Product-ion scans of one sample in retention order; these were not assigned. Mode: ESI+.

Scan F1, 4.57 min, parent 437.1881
229.1394 1
303.1091 3
304.1092 1
397.1733 14
398.1747 2
399.1736 1
415.1839 2
416.1897 1
435.2641 1
437.1876 100

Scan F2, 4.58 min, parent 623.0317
269.9225 4
287.9352 4
289.9322 7
291.9273 5
329.9475 5
331.9440 11
351.9514 9
393.9640 23
413.9706 14
415.9659 15
455.9824 18
457.9787 6
475.9893 25
477.9854 37
540.0041 100
541.0056 9
558.0146 32
623.0316 100

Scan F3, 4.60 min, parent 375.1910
154.9929 5
179.0319 10
194.0566 2
195.0646 5
211.0608 20
212.0647 3
287.0984 4
302.1222 8
315.1311 2
319.1259 12
320.1291 3
343.1636 69
344.1668 19
345.1628 4
358.1876 100
359.1909 28
360.1883 7
375.1910 99

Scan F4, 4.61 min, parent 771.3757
397.1743 100
398.1775 25
399.1748 7
415.1845 22
416.1894 6

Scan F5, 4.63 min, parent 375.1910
126.9950 2
154.9926 5
179.0316 7
194.0564 2
195.0646 4
211.0608 18
212.0651 3
287.0979 3
302.1221 7
319.1257 11
320.1281 2
343.1636 60
344.1668 16
345.1641 3
358.1878 95
359.1910 26
360.1881 6
375.1912 100

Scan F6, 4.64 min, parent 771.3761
397.1739 100
398.1773 27
399.1727 6
415.1845 23
416.1891 5

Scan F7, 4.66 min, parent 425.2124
130.9754 9
148.9881 6
167.0002 2
167.0379 6
185.0507 24
186.0539 2
195.0353 5
213.0477 16
214.0520 3
248.1034 14
266.1147 100
267.1180 23
268.1213 3
280.1301 8
294.1109 5

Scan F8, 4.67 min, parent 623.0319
269.9222 4
287.9333 4
289.9308 6
290.9139 4
329.9476 5
331.9429 11
351.9504 8
393.9640 20
413.9711 14
415.9657 14
455.9826 20
457.9787 6
475.9895 21
477.9854 35
540.0038 100
541.0057 9
558.0146 32
623.0316 99

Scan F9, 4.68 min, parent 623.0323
287.9340 5
289.9298 8
290.9162 5
309.9411 5
331.9440 13
333.9377 5
351.9494 11
393.9637 24
413.9706 17
415.9663 14
455.9831 18
457.9780 6
475.9897 24
477.9855 37
540.0035 100
541.0069 10
558.0145 34
623.0309 92

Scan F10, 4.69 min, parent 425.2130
130.9754 13
148.9880 7
154.9868 3
167.0014 3
167.0389 8
185.0510 21
186.0531 5
195.0348 4
213.0484 16
214.0511 4
248.1028 12
266.1150 100
267.1187 16
280.1313 10
294.1132 4

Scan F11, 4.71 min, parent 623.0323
269.9222 5
289.9305 6
290.9143 4
331.9447 10
351.9520 8
353.9466 5
373.9565 4
393.9626 23
413.9703 16
415.9664 13
455.9814 18
457.9774 7
475.9898 26
477.9854 39
540.0038 100
541.0075 10
558.0151 31
623.0314 100

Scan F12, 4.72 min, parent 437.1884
86.0642 3
109.0723 7
120.0513 4
129.0759 6
130.9738 3
135.0935 4
175.1277 4
183.1304 5
189.1434 4
203.1603 10
211.1246 4
229.1382 7
303.1102 8
304.1090 3
312.2442 8
397.1666 3
435.2679 6
437.1877 100

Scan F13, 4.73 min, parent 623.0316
269.9231 5
287.9341 5
289.9308 7
331.9436 11
351.9500 9
353.9447 5
393.9639 24
413.9701 15
415.9662 15
455.9823 19
457.9774 7
475.9900 22
477.9854 41
478.9854 5
540.0038 100
541.0084 10
558.0155 36
623.0317 99

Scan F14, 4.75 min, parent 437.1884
70.0302 8
86.0663 6
130.9771 10
148.9883 9
229.1355 14
244.1166 5
266.2357 8
303.1107 8
312.2436 14
437.1881 100

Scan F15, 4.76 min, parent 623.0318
289.9298 7
290.9143 5
331.9435 15
351.9516 10
353.9469 5
373.9558 4
393.9629 25
395.9588 5
413.9704 16
415.9651 15
455.9828 19
457.9781 8
475.9895 26
477.9849 36
540.0039 100
541.0069 9
558.0157 32
623.0317 91

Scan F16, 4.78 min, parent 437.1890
70.0310 10
84.0485 10
86.0637 7
130.9743 7
176.0517 5
183.1268 9
229.1339 5
266.2292 5
303.1159 7
312.2517 6
326.1921 7
435.2647 14
437.1863 100

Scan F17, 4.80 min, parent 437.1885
70.0315 6
110.0419 5
148.9905 5
166.9992 8
185.0513 12
205.0778 6
212.0650 12
213.0506 8
223.0371 6
229.1359 13
231.1035 7
280.1307 36
281.1386 5
308.1322 7
397.1731 7
435.2664 10
435.3017 6
437.1882 100

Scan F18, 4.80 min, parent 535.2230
70.0299 8
84.0497 6
148.9889 9
367.1380 7
387.1498 7
405.1524 23
423.1645 14
424.1725 8
441.1841 7
443.1735 22
461.1817 100
462.1853 29
463.1741 7
479.1954 28
480.2022 11
481.1935 6
532.3726 16
533.3792 15

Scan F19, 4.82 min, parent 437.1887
110.0429 4
129.0780 5
148.9883 5
183.1291 6
185.0490 14
186.0560 5
195.0374 5
212.0636 3
213.0490 12
229.1376 6
262.1203 4
280.1297 100
281.1345 13
303.1088 4
326.1983 3
397.1800 4
435.2706 5
437.1879 55

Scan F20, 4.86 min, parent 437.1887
70.0303 6
86.0261 5
148.9877 5
167.0387 7
183.1288 12
185.0489 14
205.0212 5
211.1265 6
213.0500 13
229.1374 14
262.1193 7
280.1295 65
281.1360 10
303.1124 11
308.1371 4
347.1759 5
435.2648 16
437.1903 100

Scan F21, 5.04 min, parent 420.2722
112.9636 6
116.9577 7
119.9840 34
130.9750 39
132.0201 6
148.9885 31
160.0198 6
166.9991 16
178.0319 9
179.0162 100
180.0210 13
196.0447 28
242.2328 9
266.2301 10
299.2445 8
312.2433 38
313.2483 12
344.2184 7

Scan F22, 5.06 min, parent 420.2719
88.9741 7
106.9868 9
114.0078 6
119.9839 23
121.9999 12
130.9749 27
132.0199 9
148.9879 15
160.0196 7
179.0164 100
180.0192 11
181.0132 8
196.0450 15
266.2337 10
299.2452 11
312.2442 28
313.2460 6
344.2142 9

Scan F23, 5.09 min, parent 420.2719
98.9435 7
106.9859 8
112.9630 12
119.9831 28
121.9977 8
130.9751 38
133.0058 9
148.9879 24
160.0196 7
166.9998 12
178.0344 7
179.0161 100
180.0183 9
181.0130 7
196.0443 26
266.2313 7
312.2413 25
344.2188 9

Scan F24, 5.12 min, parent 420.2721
98.9470 11
112.9631 20
119.9859 11
130.9751 100
148.9881 65
166.9566 14
166.9993 34
179.0147 29
191.9368 10
211.1295 10
312.2393 21
373.9562 10
393.9677 20
415.9767 12
420.2670 11

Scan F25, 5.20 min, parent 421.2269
98.9448 7
112.9617 11
118.9771 6
130.9764 57
140.0437 8
146.9574 53
148.9871 37
167.0008 16
203.0252 25
221.0369 49
222.0408 8
223.0308 6
289.9291 8
321.1320 66
322.1369 14
393.9618 10
419.1772 38
421.2268 100

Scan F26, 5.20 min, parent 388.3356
70.0312 3
84.0482 5
88.0454 8
105.0038 4
114.0622 8
130.9754 5
132.0753 66
133.0803 8
148.9871 6
150.0892 6
176.9864 5
207.0782 3
236.0732 3
283.2509 100
284.2528 17
285.2556 3

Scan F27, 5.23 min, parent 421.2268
98.9445 12
100.9619 12
109.0713 10
112.9622 12
130.9753 56
146.9581 49
148.9872 54
149.9944 9
166.9998 22
221.0398 27
222.0421 8
319.2180 8
321.1330 44
331.9397 11
393.9570 8
419.1746 36
419.2873 10
421.2278 100

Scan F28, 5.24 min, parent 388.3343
94.9834 5
105.0068 6
110.0386 5
114.0630 8
130.9749 9
132.0760 68
148.9884 11
194.9950 5
283.2501 100
284.2509 23
388.3326 11

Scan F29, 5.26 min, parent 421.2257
82.9463 21
98.9466 18
100.9601 15
130.9769 100
146.9555 23
148.9874 84
166.9992 56
185.0106 15
211.1231 15
221.0348 20
321.1329 43
331.9425 25
421.2285 67

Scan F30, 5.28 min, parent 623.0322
125.9654 5
287.9335 4
289.9304 7
331.9440 12
351.9516 8
353.9487 5
393.9642 23
395.9582 5
413.9708 15
415.9659 15
455.9829 21
457.9783 7
475.9893 24
477.9857 39
540.0041 100
541.0062 10
558.0147 37
623.0317 95

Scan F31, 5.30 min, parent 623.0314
289.9323 6
290.9157 4
291.9273 4
331.9445 12
351.9520 9
353.9454 5
393.9637 21
395.9611 4
413.9708 15
415.9663 18
455.9830 19
457.9788 7
475.9902 21
477.9851 39
540.0038 100
541.0060 11
558.0151 33
623.0309 96

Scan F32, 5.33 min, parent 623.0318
125.9645 4
289.9308 8
290.9151 5
331.9443 12
333.9406 5
351.9502 8
353.9473 4
393.9633 24
413.9713 14
415.9655 13
455.9833 22
457.9796 7
475.9894 24
477.9865 39
540.0035 100
541.0081 10
558.0150 29
623.0321 89

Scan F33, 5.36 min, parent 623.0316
289.9316 6
290.9146 4
331.9449 13
351.9510 9
353.9462 5
373.9580 5
393.9635 23
395.9596 6
413.9713 16
415.9653 13
455.9825 19
457.9794 8
475.9884 22
477.9857 40
540.0042 100
541.0047 11
558.0155 33
623.0319 98

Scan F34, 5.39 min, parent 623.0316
269.9232 6
289.9320 6
290.9142 5
291.9265 5
331.9438 14
351.9502 9
373.9551 5
393.9639 22
413.9721 14
415.9660 13
455.9829 17
457.9784 6
475.9900 23
477.9857 38
540.0032 100
541.0076 8
558.0155 32
623.0310 87

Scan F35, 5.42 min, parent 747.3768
194.9855 1
195.0661 4
211.0605 3
229.0706 1
353.1462 2
461.2146 1
489.2914 1
518.2798 2
520.2880 1
534.2729 1
537.2970 4
538.3084 1
568.2875 2
583.2611 1
691.3117 2
730.3607 2
731.3726 3
747.3779 100

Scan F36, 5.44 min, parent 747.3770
194.9858 2
195.0659 2
211.0612 2
371.1614 1
489.2754 2
520.3027 2
537.3043 2
538.3018 2
539.3029 1
568.2829 2
691.3204 3
692.3214 2
730.3752 2
747.3779 100

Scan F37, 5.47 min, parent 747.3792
131.0069 3
194.9878 3
211.0607 8
517.2817 4
534.2817 3
537.3014 4
541.2460 5
566.2507 3
568.2858 4
584.2497 2
691.3131 4
747.3780 100

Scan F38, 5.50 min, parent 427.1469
148.9882 17
166.9540 14
171.0416 40
309.2702 100
310.2722 30
427.1454 50

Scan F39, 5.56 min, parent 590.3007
311.2828 100
312.2868 18
313.2961 4
510.3509 4
547.2856 5
548.2973 3

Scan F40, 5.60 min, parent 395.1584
395.1582 100

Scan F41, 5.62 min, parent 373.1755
105.0398 7
133.0752 18
138.9959 41
139.9997 8
149.0722 18
150.0785 7
153.0129 48
161.0747 29
162.0802 28
167.0653 9
177.0724 18
178.0766 12
179.0825 14
181.0493 12
193.0465 9
195.0641 100
196.0662 11
373.1750 35

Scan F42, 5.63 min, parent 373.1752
119.0583 8
130.9758 7
133.0745 12
138.9966 53
149.0727 22
150.0783 8
153.0134 43
161.0738 15
162.0808 30
177.0710 14
178.0792 14
179.0849 15
181.0463 16
193.0480 14
195.0645 100
196.0687 21
209.0450 14
373.1760 43

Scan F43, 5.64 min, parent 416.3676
70.0300 4
88.0437 6
114.0633 5
119.0588 8
132.0756 80
133.0797 6
140.0426 3
148.9875 3
150.0873 9
283.2502 4
311.2832 100
312.2872 32
416.3695 26

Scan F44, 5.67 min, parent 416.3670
88.0420 6
119.0597 10
132.0762 65
133.0796 7
150.0892 7
283.2544 7
311.2819 100
312.2897 29
313.2886 8
416.3661 10

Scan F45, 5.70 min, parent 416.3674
88.0430 6
91.0264 4
119.0580 8
132.0760 64
133.0782 11
311.2835 100
312.2873 29
416.3666 23

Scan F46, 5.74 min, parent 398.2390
398.2391 100

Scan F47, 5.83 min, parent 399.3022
311.2815 26
397.1768 12
399.2984 100

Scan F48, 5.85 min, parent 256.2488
88.0460 6
102.0600 15
130.0964 4
148.9892 3
155.0370 4
158.1314 4
172.1472 4
195.0933 3
229.0447 3
256.2491 100

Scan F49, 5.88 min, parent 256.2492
74.0277 3
81.0360 2
83.0524 2
86.0284 2
88.0435 10
93.0405 1
102.0611 10
116.0762 3
130.0963 2
148.9860 2
158.0951 2
195.0926 3
229.0440 2
256.2482 100

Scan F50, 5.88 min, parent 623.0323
269.9218 4
289.9311 7
331.9440 9
351.9507 7
353.9482 5
393.9630 21
395.9601 5
413.9706 14
415.9651 14
455.9841 18
457.9796 7
475.9898 21
477.9857 40
540.0048 90
541.0049 9
558.0154 27
559.0159 4
623.0317 100

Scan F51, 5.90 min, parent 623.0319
269.9252 5
289.9308 9
290.9135 4
331.9435 14
351.9508 10
353.9458 4
373.9560 5
393.9633 26
413.9712 16
415.9669 16
455.9826 19
457.9797 7
475.9890 22
477.9855 39
540.0037 100
541.0064 10
558.0162 34
623.0314 96

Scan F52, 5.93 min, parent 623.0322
289.9298 8
290.9152 4
331.9444 13
351.9511 10
353.9469 5
373.9568 4
393.9646 26
413.9711 15
415.9677 14
455.9821 22
457.9789 7
475.9898 23
477.9849 37
478.9872 4
540.0037 100
541.0092 11
558.0162 34
623.0314 100

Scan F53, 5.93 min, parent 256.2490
74.0226 4
88.0431 14
102.0615 14
116.0771 4
130.0965 6
155.0373 4
195.0946 5
211.0289 3
229.0424 4
256.2478 100

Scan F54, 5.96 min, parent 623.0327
289.9301 6
290.9162 4
291.9270 5
331.9449 11
351.9518 9
353.9458 4
393.9635 21
395.9598 4
413.9706 13
415.9663 14
455.9835 20
457.9808 7
475.9902 23
477.9848 39
540.0042 100
541.0064 9
558.0146 33
623.0319 99

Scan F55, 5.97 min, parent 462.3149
171.1145 1
333.1530 1
336.1650 1
350.1834 15
351.1885 3
352.2057 1
459.2995 1
459.3515 1
462.3146 100

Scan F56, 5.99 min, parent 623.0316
289.9310 7
331.9439 12
351.9505 6
393.9634 23
413.9700 12
415.9662 12
455.9834 18
457.9774 6
475.9899 21
477.9854 37
540.0040 95
541.0060 8
558.0153 29
623.0319 100

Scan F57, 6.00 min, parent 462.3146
225.0281 1
238.0584 2
283.0343 1
333.1591 2
350.1853 13
351.1881 5
352.1990 2
459.3581 2
462.3130 100

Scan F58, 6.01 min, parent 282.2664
79.0203 31
81.0368 44
83.0531 100
93.0387 58
95.0545 74
97.0343 48
97.0708 69
100.0457 49
107.0554 48
109.0726 37
111.0517 42
114.0628 31
121.0736 65
135.0909 77
149.1085 55
240.2535 43
247.2272 32
282.2669 35

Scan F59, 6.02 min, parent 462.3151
350.1840 10
351.1849 3
352.2034 1
459.3010 2
459.3484 3
462.3138 100

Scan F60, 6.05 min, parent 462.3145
171.1152 5
225.0238 5
350.1841 11
459.2988 6
459.3597 7
462.3124 100

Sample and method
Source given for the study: Skin microbe isolates
Mass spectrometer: impact HD
Study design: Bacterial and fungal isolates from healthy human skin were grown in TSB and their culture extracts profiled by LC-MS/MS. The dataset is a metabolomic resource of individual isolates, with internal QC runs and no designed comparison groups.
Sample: extract: SPE HLB, 100% MeOH elution; material: culture extract of skin isolate; setting: human skin isolate; medium: TSB
Dataset: Human Skin Microbiome Isolates
Keywords: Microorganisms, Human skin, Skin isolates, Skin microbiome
